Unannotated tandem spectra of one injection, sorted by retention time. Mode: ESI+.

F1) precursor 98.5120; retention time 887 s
M/Z  Height
77.001  5
77.999  8
82.998  1
86.006  9
86.952  1
87.005  95
88.005  1
88.951  2
90.008  3
90.949  7
95.011  5
96.009  100
96.057  1
97.008  2

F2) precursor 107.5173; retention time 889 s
M/Z  Height
86.007  100
95.010  13
95.994  9
98.014  14
104.017  10

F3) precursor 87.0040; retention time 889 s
M/Z  Height
86.008  96
86.035  15
86.984  21
87.004  100

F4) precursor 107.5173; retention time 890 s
M/Z  Height
86.006  100
86.024  14
87.001  14
88.953  19
89.949  9
91.961  9
93.020  27
95.011  61
96.018  14
96.987  10
97.943  8
98.013  30
98.910  4
104.016  13

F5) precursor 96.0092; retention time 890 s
M/Z  Height
86.003  15
87.004  47
94.090  5
96.009  100

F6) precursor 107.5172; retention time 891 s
M/Z  Height
77.002  15
86.007  100
87.002  24
88.005  22
90.931  19
95.012  43
96.008  15
97.930  23
98.014  54
105.889  13

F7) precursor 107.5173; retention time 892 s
M/Z  Height
84.018  22
86.006  85
87.005  100
88.024  17
89.944  16
95.011  60
96.009  90
98.014  51
98.948  12

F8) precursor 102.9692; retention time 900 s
M/Z  Height
79.018  13
79.942  11
88.023  100
90.001  14
94.012  16
97.030  68
101.036  10

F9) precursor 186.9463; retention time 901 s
M/Z  Height
90.947  13
105.934  16
114.971  23
116.974  11
117.979  19
118.943  28
119.952  21
119.975  10
128.948  12
135.947  18
136.957  24
141.961  16
145.931  21
153.955  13
154.962  11
159.969  15
163.941  46
181.950  100

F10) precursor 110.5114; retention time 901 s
M/Z  Height
76.996  4
78.000  6
82.054  4
86.007  11
87.004  100
88.004  10
89.004  6
90.949  10
95.013  5
96.010  73
97.010  28
98.009  5
99.016  10
99.949  4
100.013  3
105.015  8
106.014  7
108.981  4

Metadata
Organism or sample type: Mus musculus
Acquired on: maXis
Study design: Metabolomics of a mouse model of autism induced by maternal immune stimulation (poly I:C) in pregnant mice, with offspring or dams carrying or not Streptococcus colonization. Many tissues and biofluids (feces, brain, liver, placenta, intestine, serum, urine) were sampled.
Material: fetal intestine
Data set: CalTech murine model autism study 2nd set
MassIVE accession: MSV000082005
